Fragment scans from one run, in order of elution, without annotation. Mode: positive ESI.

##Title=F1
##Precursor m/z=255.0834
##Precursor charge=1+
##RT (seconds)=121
peak	Product m/z	Height
1	81.0712	257
2	84.9613	802
3	85.0661	237
4	89.0610	169
5	102.0926	454
6	102.9717	201
7	123.1189	595
8	133.0872	158
9	140.0704	716
10	143.0964	757
11	158.9296	192
12	176.9401	219
13	184.1360	245
14	193.1419	485
15	195.1405	242
16	200.9204	184
17	202.1105	714
18	204.9355	246
19	213.9266	999
20	222.9462	193
21	232.9325	919
22	250.9433	905
$$$$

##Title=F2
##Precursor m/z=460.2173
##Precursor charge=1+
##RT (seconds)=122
peak	Product m/z	Height
1	81.0710	51
2	81.9010	22
3	84.0820	90
4	99.0453	48
5	101.0245	33
6	101.9214	23
7	102.0929	110
8	123.1169	377
9	124.1209	37
10	145.0516	191
11	159.0306	30
12	202.1072	999
13	202.8291	21
14	203.0549	231
15	203.1129	56
16	220.0835	34
17	260.1125	844
18	261.1206	110
19	284.1903	28
20	286.1328	37
21	460.2172	759
$$$$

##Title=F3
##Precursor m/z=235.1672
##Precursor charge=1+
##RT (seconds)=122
peak	Product m/z	Height
1	86.0614	87
2	99.9875	158
3	102.0928	152
4	111.0458	70
5	113.9651	62
6	117.9992	187
7	123.1184	61
8	136.0098	73
9	155.0701	198
10	163.0298	86
11	168.1395	48
12	169.9326	216
13	173.0815	138
14	177.0556	43
15	183.9147	206
16	201.9256	205
17	203.9417	173
18	206.9791	101
19	213.9225	999
20	217.1102	86
21	219.9370	85
22	231.9330	164
$$$$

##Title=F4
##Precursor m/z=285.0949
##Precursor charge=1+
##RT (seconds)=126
peak	Product m/z	Height
1	84.9607	42
2	169.1220	43
3	174.9043	44
4	187.8414	38
5	254.0539	48
6	263.9093	233
7	285.0991	999
$$$$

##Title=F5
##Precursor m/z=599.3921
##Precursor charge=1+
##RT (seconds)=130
peak	Product m/z	Height
1	79.9775	54
2	84.0774	86
3	84.0821	392
4	123.1184	328
5	140.1448	105
6	159.0668	105
7	184.1695	946
8	185.1749	64
9	216.1229	999
10	217.1284	68
11	260.1158	69
12	285.1835	84
13	298.2010	438
14	302.2011	70
15	385.2776	117
16	528.0842	73
17	599.3906	992
$$$$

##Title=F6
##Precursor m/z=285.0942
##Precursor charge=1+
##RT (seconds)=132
peak	Product m/z	Height
1	100.8793	154
2	103.0768	225
3	105.9615	133
4	122.8790	154
5	163.8052	158
6	195.8929	187
7	202.1097	265
8	263.9086	999
$$$$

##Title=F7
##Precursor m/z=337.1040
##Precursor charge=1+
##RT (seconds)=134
peak	Product m/z	Height
1	86.0916	69
2	138.0497	60
3	165.0369	62
4	294.2922	84
5	315.8888	112
6	337.1043	999
$$$$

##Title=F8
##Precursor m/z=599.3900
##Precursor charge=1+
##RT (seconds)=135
peak	Product m/z	Height
1	75.9366	50
2	84.0821	201
3	102.0925	52
4	105.9665	56
5	123.1182	94
6	152.9133	65
7	159.0673	123
8	184.1724	740
9	216.1229	834
10	263.9512	61
11	264.8694	57
12	298.2056	260
13	302.1997	80
14	599.3888	999
$$$$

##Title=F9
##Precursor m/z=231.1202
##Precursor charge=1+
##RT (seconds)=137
peak	Product m/z	Height
1	84.9603	303
2	85.9604	30
3	87.0452	66
4	91.9277	42
5	102.9713	74
6	109.1025	33
7	155.0723	55
8	155.9767	51
9	164.9848	86
10	171.0680	181
11	174.1299	148
12	174.9030	48
13	176.9403	67
14	192.9136	228
15	194.9441	56
16	204.9347	49
17	208.9550	321
18	210.9242	203
19	220.9082	44
20	222.9456	48
21	226.9679	51
22	231.1200	999
$$$$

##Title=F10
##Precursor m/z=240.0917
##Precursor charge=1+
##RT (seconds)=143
peak	Product m/z	Height
1	194.9434	13
2	217.9630	14
3	240.0921	999
$$$$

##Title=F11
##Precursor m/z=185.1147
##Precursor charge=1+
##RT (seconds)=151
peak	Product m/z	Height
1	79.0216	145
2	84.9602	353
3	88.0220	200
4	90.9482	392
5	105.9364	431
6	108.9599	108
7	113.9652	165
8	117.9799	183
9	118.9427	173
10	123.9455	751
11	125.9628	104
12	128.9509	575
13	131.9761	104
14	135.9453	311
15	136.9533	250
16	146.9613	524
17	153.9559	272
18	155.0703	161
19	163.1173	206
20	163.9401	991
21	181.9507	999
22	185.1148	674
$$$$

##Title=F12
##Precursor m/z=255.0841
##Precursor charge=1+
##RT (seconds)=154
peak	Product m/z	Height
1	81.0710	90
2	84.9612	248
3	89.0609	64
4	95.0869	58
5	102.0865	55
6	102.0928	245
7	123.1180	210
8	140.0699	320
9	143.0956	86
10	145.0504	60
11	158.9293	60
12	176.9397	134
13	193.1409	84
14	195.1397	183
15	202.1085	109
16	204.9356	76
17	213.9266	78
18	214.9220	84
19	222.9457	59
20	232.9283	498
21	250.9383	448
22	255.0838	999
$$$$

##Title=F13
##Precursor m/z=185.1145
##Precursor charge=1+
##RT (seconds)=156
peak	Product m/z	Height
1	79.0217	24
2	84.9611	52
3	88.0221	41
4	90.9482	74
5	93.0371	24
6	102.9705	23
7	105.9352	63
8	113.9642	33
9	117.9799	29
10	118.9443	26
11	123.9455	96
12	125.9611	24
13	128.9525	85
14	135.9470	47
15	136.9533	45
16	146.9632	83
17	153.9561	43
18	155.0724	22
19	163.1171	49
20	163.9401	162
21	181.9508	142
22	185.1148	999
$$$$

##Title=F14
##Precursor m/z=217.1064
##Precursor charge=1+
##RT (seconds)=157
peak	Product m/z	Height
1	83.0498	156
2	83.0868	23
3	85.0654	45
4	87.0456	30
5	89.0247	29
6	89.0602	108
7	101.0612	130
8	111.0443	524
9	112.0478	48
10	113.0613	24
11	127.0755	50
12	129.0547	236
13	155.0702	999
14	156.0758	121
15	173.0808	817
16	174.0868	89
17	194.9435	181
18	195.9454	25
19	199.0963	103
20	200.1026	22
21	217.1063	940
$$$$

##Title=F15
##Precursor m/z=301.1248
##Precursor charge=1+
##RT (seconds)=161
peak	Product m/z	Height
1	81.0711	46
2	102.0923	79
3	123.1185	164
4	194.9436	35
5	202.1099	136
6	212.9538	60
7	301.1258	999
$$$$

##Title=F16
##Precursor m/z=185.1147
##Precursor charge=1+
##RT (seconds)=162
peak	Product m/z	Height
1	79.0217	219
2	84.9602	378
3	88.0221	287
4	90.9491	467
5	93.0371	214
6	95.0173	131
7	105.9351	432
8	113.9640	225
9	117.9813	196
10	123.9456	753
11	125.9627	133
12	128.9508	578
13	135.9455	262
14	136.9550	257
15	146.9613	460
16	153.9580	235
17	155.0725	226
18	162.0094	139
19	163.1149	428
20	163.9401	999
21	181.9507	864
22	185.1147	986
$$$$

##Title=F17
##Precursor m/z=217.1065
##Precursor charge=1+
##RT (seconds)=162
peak	Product m/z	Height
1	83.0497	139
2	83.0868	27
3	85.0662	39
4	87.0455	32
5	89.0249	31
6	89.0611	93
7	101.0612	135
8	111.0456	521
9	112.0487	28
10	127.0770	44
11	129.0547	219
12	155.0702	999
13	156.0739	88
14	173.0808	731
15	174.0842	79
16	194.9433	199
17	199.0965	103
18	212.9556	28
19	217.1062	914
$$$$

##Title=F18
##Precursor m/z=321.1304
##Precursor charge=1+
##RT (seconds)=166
peak	Product m/z	Height
1	111.0459	93
2	155.0723	108
3	162.9352	24
4	173.0833	201
5	217.1068	283
6	321.1303	999
$$$$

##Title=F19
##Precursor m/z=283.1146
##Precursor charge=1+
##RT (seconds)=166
peak	Product m/z	Height
1	84.9609	666
2	89.0609	949
3	95.0867	607
4	103.0761	672
5	121.1025	687
6	133.0869	999
7	171.1269	681
8	230.8012	613
$$$$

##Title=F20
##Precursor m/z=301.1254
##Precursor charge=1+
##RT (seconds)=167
peak	Product m/z	Height
1	84.9606	62
2	101.0258	33
3	102.0923	80
4	123.1185	185
5	142.0670	39
6	143.0957	42
7	145.0508	43
8	194.9427	55
9	212.9538	58
10	301.1252	999
$$$$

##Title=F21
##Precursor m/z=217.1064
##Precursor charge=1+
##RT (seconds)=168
peak	Product m/z	Height
1	83.0497	153
2	85.0662	39
3	87.0453	26
4	89.0246	28
5	89.0602	101
6	101.0600	144
7	111.0456	484
8	112.0490	40
9	113.0612	29
10	127.0756	58
11	129.0546	201
12	147.0662	24
13	155.0701	979
14	156.0735	101
15	172.9554	26
16	173.0807	739
17	174.0867	79
18	177.0935	71
19	194.9433	149
20	199.0964	94
21	212.9557	26
22	217.1062	999
$$$$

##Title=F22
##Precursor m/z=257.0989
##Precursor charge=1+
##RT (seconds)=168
peak	Product m/z	Height
1	81.0712	171
2	84.9609	313
3	87.0452	226
4	110.0721	166
5	123.1182	138
6	138.0255	138
7	140.0701	914
8	145.0508	144
9	155.0713	482
10	193.1407	141
11	215.0939	171
12	234.9515	999
$$$$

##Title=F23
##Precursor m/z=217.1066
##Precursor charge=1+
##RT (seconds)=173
peak	Product m/z	Height
1	83.0497	158
2	83.0869	32
3	85.0664	39
4	87.0455	44
5	89.0246	40
6	89.0602	117
7	101.0601	134
8	111.0443	463
9	112.0491	39
10	113.0613	30
11	127.0754	50
12	129.0547	194
13	155.0702	999
14	156.0738	111
15	173.0808	705
16	174.0870	83
17	177.0937	44
18	190.9554	31
19	194.9432	128
20	199.0997	77
21	217.1063	970
$$$$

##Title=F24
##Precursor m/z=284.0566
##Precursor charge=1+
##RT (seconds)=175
peak	Product m/z	Height
1	81.0707	39
2	89.0606	21
3	90.9488	30
4	123.1181	42
5	151.9782	27
6	187.0078	76
7	202.1109	64
8	225.0245	70
9	243.0352	74
10	245.0728	80
11	261.0167	64
12	261.0415	999
13	262.0446	120
14	279.0567	72
$$$$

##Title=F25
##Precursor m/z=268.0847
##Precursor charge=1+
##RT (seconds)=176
peak	Product m/z	Height
1	81.0709	29
2	84.9609	29
3	87.0452	25
4	103.0765	33
5	133.0877	21
6	171.0347	28
7	189.0452	36
8	209.0503	38
9	227.0625	374
10	228.0642	32
11	245.0735	999
12	246.0728	150
13	263.0799	606
14	264.0873	68
$$$$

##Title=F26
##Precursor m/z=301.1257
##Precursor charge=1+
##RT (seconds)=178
peak	Product m/z	Height
1	81.0709	44
2	84.9608	50
3	112.0455	36
4	123.1181	63
5	152.9293	43
6	155.0709	37
7	202.1087	48
8	277.9752	39
9	297.3143	42
10	301.1258	999
$$$$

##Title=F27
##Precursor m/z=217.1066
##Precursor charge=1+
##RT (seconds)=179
peak	Product m/z	Height
1	83.0505	132
2	85.0661	28
3	87.0454	47
4	88.0770	39
5	89.0604	102
6	101.0601	130
7	106.0876	27
8	111.0443	472
9	112.0488	46
10	127.0772	59
11	129.0547	236
12	155.0701	999
13	156.0759	111
14	172.9546	34
15	173.0807	716
16	174.0841	75
17	190.9560	34
18	194.9433	144
19	199.0995	82
20	200.2043	42
21	217.1061	993
$$$$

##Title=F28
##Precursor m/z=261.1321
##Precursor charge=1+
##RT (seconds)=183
peak	Product m/z	Height
1	81.0710	52
2	83.0503	72
3	84.0820	44
4	84.9611	237
5	99.0919	33
6	102.0929	176
7	111.0455	226
8	123.1183	57
9	129.0555	83
10	149.0249	42
11	155.0724	999
12	156.0751	87
13	173.0809	381
14	202.1102	42
15	217.1092	85
16	237.9115	148
17	245.1040	54
18	255.9224	38
19	256.8843	59
20	261.1360	675
$$$$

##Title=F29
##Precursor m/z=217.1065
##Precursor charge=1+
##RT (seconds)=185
peak	Product m/z	Height
1	83.0506	136
2	85.0661	35
3	87.0454	44
4	88.0771	44
5	89.0244	30
6	89.0603	76
7	101.0601	134
8	106.0878	36
9	111.0456	495
10	112.0490	47
11	127.0754	77
12	129.0547	216
13	155.0702	999
14	156.0757	99
15	172.9548	48
16	173.0808	699
17	174.0871	58
18	194.9431	142
19	199.0995	96
20	200.2042	45
21	212.9553	30
22	217.1061	988
$$$$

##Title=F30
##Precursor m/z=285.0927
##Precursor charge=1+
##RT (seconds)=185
peak	Product m/z	Height
1	81.0713	313
2	119.0346	210
3	123.1183	999
4	193.8556	212
5	202.1100	821
6	227.0620	198
7	261.0454	367
8	263.9071	760
$$$$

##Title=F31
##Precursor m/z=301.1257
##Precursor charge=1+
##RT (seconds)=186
peak	Product m/z	Height
1	81.0712	37
2	84.9610	39
3	88.0769	25
4	102.0922	46
5	123.1181	53
6	163.1116	43
7	179.8364	27
8	202.1101	72
9	212.9536	31
10	224.9406	33
11	241.1706	60
12	256.8846	35
13	301.1254	999
$$$$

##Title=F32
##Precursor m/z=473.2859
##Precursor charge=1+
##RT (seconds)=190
peak	Product m/z	Height
1	81.0710	54
2	84.0819	46
3	89.0614	48
4	102.0917	999
5	103.0957	35
6	123.1184	180
7	128.1089	35
8	133.0874	42
9	184.1716	51
10	243.7435	28
11	473.2854	323
$$$$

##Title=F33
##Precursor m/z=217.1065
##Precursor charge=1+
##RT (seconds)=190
peak	Product m/z	Height
1	83.0498	145
2	83.0868	29
3	85.0660	40
4	87.0453	33
5	89.0602	83
6	101.0601	130
7	111.0443	511
8	112.0488	45
9	127.0768	42
10	129.0546	217
11	155.0701	999
12	156.0759	92
13	172.9546	48
14	173.0807	732
15	174.0867	74
16	194.9434	119
17	199.0964	85
18	217.1062	992
$$$$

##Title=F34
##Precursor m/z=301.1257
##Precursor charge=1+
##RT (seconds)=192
peak	Product m/z	Height
1	81.0712	43
2	84.9607	46
3	191.9145	37
4	217.9600	62
5	301.1257	999
$$$$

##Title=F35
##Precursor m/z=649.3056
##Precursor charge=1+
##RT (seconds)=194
peak	Product m/z	Height
1	111.0453	167
2	123.1195	43
3	127.0766	46
4	155.0702	999
5	173.0829	215
6	185.8005	42
7	217.1102	286
8	226.8553	45
9	293.7108	42
10	382.1212	40
11	431.2729	47
$$$$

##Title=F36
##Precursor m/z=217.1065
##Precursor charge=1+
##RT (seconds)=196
peak	Product m/z	Height
1	83.0505	158
2	83.0864	25
3	85.0662	42
4	87.0452	19
5	89.0602	74
6	101.0601	101
7	111.0443	482
8	112.0491	47
9	127.0770	39
10	129.0547	211
11	155.0701	948
12	156.0758	107
13	172.9546	36
14	173.0808	627
15	174.0870	80
16	194.9432	120
17	199.0996	86
18	212.9553	39
19	217.1060	999
$$$$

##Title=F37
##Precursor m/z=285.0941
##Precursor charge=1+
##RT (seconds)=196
peak	Product m/z	Height
1	88.0077	652
2	93.8879	865
3	117.8762	784
4	123.1178	722
5	240.9127	734
6	249.7467	723
7	261.0464	999
$$$$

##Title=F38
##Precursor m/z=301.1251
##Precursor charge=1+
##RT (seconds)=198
peak	Product m/z	Height
1	81.0713	26
2	82.9384	26
3	84.9610	32
4	102.0933	30
5	110.0731	25
6	194.9426	107
7	200.1994	31
8	212.7596	31
9	212.9531	57
10	301.1251	999
$$$$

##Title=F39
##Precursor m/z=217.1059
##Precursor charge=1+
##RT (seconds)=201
peak	Product m/z	Height
1	83.0505	120
2	85.0660	46
3	89.0244	36
4	89.0602	85
5	101.0613	128
6	111.0443	509
7	112.0486	23
8	113.0607	33
9	127.0514	39
10	127.0771	57
11	129.0547	207
12	155.0701	998
13	156.0735	117
14	157.0275	33
15	172.9548	46
16	173.0808	705
17	174.0840	75
18	190.9542	22
19	194.9432	164
20	199.0996	91
21	212.9554	45
22	217.1060	999
$$$$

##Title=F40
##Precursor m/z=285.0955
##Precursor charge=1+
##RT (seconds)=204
peak	Product m/z	Height
1	83.8852	49
2	101.1099	55
3	123.1179	75
4	179.1719	58
5	201.7871	50
6	239.0904	61
7	240.9125	100
8	246.7601	58
9	261.0463	64
10	263.9074	88
11	285.0947	999
$$$$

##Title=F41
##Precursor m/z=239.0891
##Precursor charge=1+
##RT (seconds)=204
peak	Product m/z	Height
1	84.9611	122
2	89.0560	44
3	89.0613	178
4	95.0866	22
5	115.0609	26
6	121.1027	37
7	133.0873	90
8	194.9463	101
9	195.1250	58
10	216.9537	29
11	217.9630	109
12	239.0885	999
$$$$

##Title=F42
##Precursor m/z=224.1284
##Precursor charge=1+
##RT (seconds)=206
peak	Product m/z	Height
1	79.0553	48
2	87.0452	34
3	91.0557	42
4	93.0715	259
5	95.0865	33
6	113.9656	137
7	121.0667	166
8	125.0724	35
9	131.9758	36
10	132.9606	53
11	141.9602	63
12	155.9771	547
13	156.9851	126
14	159.9479	36
15	159.9715	143
16	165.0573	416
17	174.9957	138
18	177.9594	269
19	200.9758	323
20	201.9752	65
21	220.9095	126
22	224.1319	999
$$$$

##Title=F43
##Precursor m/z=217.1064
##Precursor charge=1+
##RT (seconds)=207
peak	Product m/z	Height
1	83.0497	128
2	83.0867	21
3	85.0661	41
4	87.0453	38
5	89.0243	24
6	89.0611	84
7	101.0600	110
8	111.0443	442
9	112.0485	22
10	127.0766	46
11	129.0547	191
12	155.0701	932
13	156.0734	74
14	172.9550	24
15	173.0808	672
16	174.0866	67
17	190.9557	54
18	194.9429	146
19	199.0963	100
20	212.9553	44
21	217.1059	999
$$$$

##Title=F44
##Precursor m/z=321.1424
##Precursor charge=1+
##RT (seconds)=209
peak	Product m/z	Height
1	81.0711	200
2	84.0821	110
3	111.0459	109
4	118.1265	85
5	123.1184	352
6	128.8731	101
7	143.0953	137
8	146.9819	991
9	155.0703	600
10	173.0833	502
11	175.0407	90
12	198.9696	303
13	202.1101	154
14	203.0466	159
15	216.9809	122
16	217.1072	999
17	221.0583	494
18	261.1367	129
19	273.7296	93
20	281.0502	101
21	299.0613	157
$$$$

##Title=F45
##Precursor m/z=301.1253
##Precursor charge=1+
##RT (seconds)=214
peak	Product m/z	Height
1	81.0712	30
2	96.0778	32
3	123.1184	61
4	145.0512	41
5	194.9433	155
6	202.1093	55
7	212.9541	179
8	217.9598	38
9	258.1641	39
10	301.1251	999
$$$$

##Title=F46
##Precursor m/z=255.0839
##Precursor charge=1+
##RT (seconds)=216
peak	Product m/z	Height
1	84.9602	506
2	89.0609	68
3	102.9711	81
4	109.1025	63
5	132.9917	56
6	133.0862	72
7	137.0975	60
8	140.0701	445
9	158.9289	96
10	176.9388	473
11	180.9000	58
12	194.9505	103
13	195.1404	216
14	204.9330	418
15	222.9467	270
16	232.9317	828
17	250.9384	678
18	255.0836	999
$$$$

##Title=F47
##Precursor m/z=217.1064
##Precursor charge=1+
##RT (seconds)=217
peak	Product m/z	Height
1	83.0496	132
2	85.0660	36
3	87.0453	40
4	89.0243	24
5	89.0611	88
6	101.0602	124
7	111.0443	463
8	112.0483	19
9	127.0767	58
10	129.0546	204
11	155.0701	894
12	156.0758	120
13	157.0279	22
14	172.9546	53
15	173.0808	649
16	174.0842	81
17	190.9539	20
18	194.9428	148
19	199.0988	49
20	217.1059	999
$$$$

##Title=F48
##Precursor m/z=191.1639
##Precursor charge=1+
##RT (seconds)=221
peak	Product m/z	Height
1	80.9462	39
2	84.9603	148
3	101.0609	37
4	105.0713	30
5	105.9633	372
6	107.9604	318
7	116.9664	497
8	117.9672	46
9	118.9642	34
10	128.0207	44
11	133.0666	262
12	139.9839	703
13	140.9841	38
14	141.9805	32
15	149.9548	95
16	151.9516	52
17	163.0289	69
18	167.9795	999
19	168.9798	137
20	169.9624	52
21	169.9766	99
22	173.0832	101
$$$$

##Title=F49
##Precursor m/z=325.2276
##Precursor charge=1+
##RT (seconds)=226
peak	Product m/z	Height
1	83.9652	35
2	84.0820	177
3	86.0969	999
4	89.0605	45
5	91.0557	615
6	117.0431	37
7	133.0874	41
8	233.1647	456
9	325.2277	388
$$$$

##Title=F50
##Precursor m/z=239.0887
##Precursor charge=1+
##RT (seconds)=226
peak	Product m/z	Height
1	84.9385	104
2	84.9566	204
3	84.9613	762
4	85.0611	104
5	85.0662	138
6	89.0560	236
7	89.0613	999
8	102.9717	138
9	126.0077	132
10	133.0871	274
11	155.9770	145
12	194.9452	208
13	195.1246	250
14	217.9632	227
15	234.9645	203
$$$$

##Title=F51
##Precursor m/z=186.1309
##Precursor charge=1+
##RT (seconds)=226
peak	Product m/z	Height
1	75.0267	150
2	77.0066	87
3	79.0215	550
4	83.0861	107
5	84.9601	119
6	88.0220	271
7	90.9483	142
8	93.0371	559
9	95.0163	315
10	105.9352	114
11	107.0538	122
12	123.9470	218
13	128.9509	166
14	145.1042	218
15	146.9612	121
16	155.0722	132
17	163.1147	999
18	163.9425	228
19	164.1172	135
20	164.9854	89
21	181.1256	98
22	181.9507	204
$$$$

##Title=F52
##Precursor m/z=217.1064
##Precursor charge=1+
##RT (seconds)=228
peak	Product m/z	Height
1	83.0497	152
2	83.0867	42
3	85.0660	43
4	87.0452	41
5	89.0243	22
6	89.0611	62
7	101.0612	110
8	111.0443	391
9	112.0488	20
10	127.0770	52
11	129.0547	194
12	155.0701	910
13	156.0739	92
14	163.1500	20
15	172.9540	68
16	173.0832	643
17	174.0864	54
18	190.9544	32
19	194.9426	125
20	199.0993	57
21	212.9548	44
22	217.1057	999
$$$$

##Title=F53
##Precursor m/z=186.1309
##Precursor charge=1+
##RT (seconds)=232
peak	Product m/z	Height
1	75.0267	143
2	79.0216	476
3	81.0008	76
4	83.0869	82
5	84.9602	96
6	88.0230	205
7	90.9483	99
8	93.0371	473
9	95.0174	299
10	105.9364	62
11	107.0538	113
12	123.9470	127
13	128.9525	111
14	135.9471	58
15	145.1062	201
16	146.9615	95
17	155.0721	84
18	163.1147	999
19	163.9402	208
20	164.1191	118
21	181.1260	74
22	181.9510	167
$$$$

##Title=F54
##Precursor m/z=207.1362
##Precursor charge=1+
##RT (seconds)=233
peak	Product m/z	Height
1	84.9602	999
2	87.0455	29
3	89.0612	116
4	102.9717	157
5	103.0769	119
6	107.0504	28
7	120.9824	87
8	123.0821	29
9	125.9882	87
10	135.0819	27
11	143.9987	275
12	149.0617	340
13	161.0139	41
14	162.0085	24
15	165.1153	29
16	174.9865	36
17	184.9694	237
18	185.0510	126
19	185.9293	30
20	203.0623	155
21	203.9417	178
22	207.1357	210
$$$$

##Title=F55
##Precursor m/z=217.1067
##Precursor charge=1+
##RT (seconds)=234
peak	Product m/z	Height
1	83.0498	150
2	85.0663	52
3	87.0453	38
4	89.0602	76
5	97.0656	25
6	101.0602	127
7	107.0866	36
8	111.0443	456
9	112.0488	43
10	127.0767	49
11	129.0547	214
12	135.1186	129
13	153.1276	85
14	155.0702	974
15	156.0736	110
16	172.9542	55
17	173.0807	686
18	174.0867	56
19	194.9429	105
20	199.0965	86
21	212.9549	40
22	217.1060	999
$$$$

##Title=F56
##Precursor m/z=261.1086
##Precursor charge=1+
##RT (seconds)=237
peak	Product m/z	Height
1	83.0503	90
2	84.9611	197
3	90.9778	78
4	102.9721	48
5	111.0455	222
6	113.0612	61
7	129.0563	51
8	147.8416	53
9	149.0244	80
10	155.0723	999
11	156.0754	55
12	173.0806	369
13	237.9114	95
14	243.2130	47
15	256.8846	76
16	261.1125	901
$$$$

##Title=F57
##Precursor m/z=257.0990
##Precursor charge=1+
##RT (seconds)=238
peak	Product m/z	Height
1	84.9609	171
2	95.0866	83
3	140.0700	999
4	141.0739	93
5	149.8247	78
6	155.0719	334
7	199.1484	94
$$$$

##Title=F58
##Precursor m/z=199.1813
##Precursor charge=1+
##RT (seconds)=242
peak	Product m/z	Height
1	83.0869	131
2	84.9610	108
3	88.9698	143
4	100.0772	395
5	106.9934	187
6	114.0566	129
7	114.9729	146
8	125.0027	276
9	125.9628	154
10	128.9508	999
11	131.9760	128
12	135.1178	70
13	135.9452	270
14	146.9613	752
15	153.9578	309
16	155.9765	101
17	158.0051	136
18	158.9635	392
19	176.0160	106
20	176.9737	131
21	194.9464	119
22	199.1834	622
$$$$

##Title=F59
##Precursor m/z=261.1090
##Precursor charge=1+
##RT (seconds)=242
peak	Product m/z	Height
1	83.0507	46
2	84.9610	222
3	89.0610	29
4	90.9778	60
5	102.9718	42
6	111.0457	159
7	113.0615	43
8	116.0538	32
9	127.0765	42
10	129.0559	39
11	149.0247	91
12	155.0724	713
13	156.0750	64
14	173.0834	284
15	175.2081	30
16	205.1249	46
17	217.1095	40
18	237.9099	48
19	243.1412	33
20	256.8851	71
21	261.1130	999
$$$$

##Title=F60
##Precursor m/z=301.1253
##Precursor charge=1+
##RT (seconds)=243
peak	Product m/z	Height
1	84.9610	66
2	102.0925	30
3	102.9179	28
4	123.1176	29
5	144.8384	26
6	193.1003	28
7	256.8868	32
8	283.1393	32
9	283.1773	32
10	297.2653	27
11	301.1249	999
$$$$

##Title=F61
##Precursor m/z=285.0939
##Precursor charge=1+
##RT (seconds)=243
peak	Product m/z	Height
1	81.0711	608
2	84.9609	629
3	116.9141	513
4	240.9135	999
5	262.9315	683
$$$$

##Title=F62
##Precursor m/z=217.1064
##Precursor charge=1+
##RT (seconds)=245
peak	Product m/z	Height
1	83.0497	152
2	85.0660	21
3	87.0454	41
4	89.0612	61
5	101.0612	120
6	111.0443	411
7	112.0488	39
8	127.0772	57
9	129.0547	169
10	155.0702	875
11	156.0759	97
12	172.9545	39
13	173.0807	614
14	174.0866	82
15	190.9559	47
16	194.9459	53
17	199.0965	68
18	217.1059	999
$$$$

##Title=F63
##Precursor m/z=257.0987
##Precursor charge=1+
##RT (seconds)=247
peak	Product m/z	Height
1	129.8421	101
2	140.0700	999
3	155.0720	229
4	234.9540	345
$$$$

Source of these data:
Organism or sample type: Homo sapiens
MS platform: Q Exactive
Preparation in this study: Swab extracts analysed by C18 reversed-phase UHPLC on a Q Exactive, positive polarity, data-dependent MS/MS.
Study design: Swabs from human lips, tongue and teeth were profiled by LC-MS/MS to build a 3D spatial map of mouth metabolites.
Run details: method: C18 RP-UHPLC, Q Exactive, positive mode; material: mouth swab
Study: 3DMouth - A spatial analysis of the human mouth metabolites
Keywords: Human, Swab, Mouth, Teeth
